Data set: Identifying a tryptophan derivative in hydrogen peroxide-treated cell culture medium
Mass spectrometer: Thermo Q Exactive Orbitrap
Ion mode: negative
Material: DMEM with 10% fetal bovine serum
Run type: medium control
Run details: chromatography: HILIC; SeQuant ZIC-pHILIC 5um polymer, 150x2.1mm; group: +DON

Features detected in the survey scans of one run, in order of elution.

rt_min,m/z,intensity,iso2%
11.00,95.013,5.2e4,-
11.00,111.055,5.1e4,-
11.00,162.066,5.1e4,-
11.00,254.063,4.2e4,-
11.00,97.040,3.8e4,-
11.00,107.024,3.6e4,-
11.00,165.077,3.1e4,-
11.00,117.020,2.9e4,-
11.00,201.078,2.9e4,-
11.00,108.056,2.6e4,-
11.00,84.019,2.6e4,-
11.00,213.089,2.5e4,-
11.00,83.013,2.4e4,-
11.00,225.089,2.3e4,-
11.00,139.006,2.2e4,-
11.00,69.008,2.1e4,-
11.00,98.035,1.8e4,-
11.00,231.062,1.7e4,-
11.02,361.008,1.5e5,-
11.02,125.023,3.9e4,-
11.02,336.142,3.3e4,-
11.02,119.035,2.9e4,-
11.02,167.057,2.9e4,-
11.02,125.035,2.8e4,-
11.02,445.083,2.5e4,-
11.02,228.089,1.9e4,-
11.02,227.064,1.7e4,-
11.02,137.046,1.7e4,-
11.02,292.103,1.7e4,-
11.04,131.035,1.7e5,-
11.04,150.110,1.5e5,-
11.04,329.139,9.7e4,-
11.04,232.081,8.1e4,-
11.04,288.076,7.1e4,-
11.04,82.029,5.9e4,-
11.04,147.067,5.9e4,-
11.04,244.081,5.4e4,-
11.04,138.066,5.1e4,-
11.04,352.124,4.4e4,-
11.04,360.011,3.7e4,-
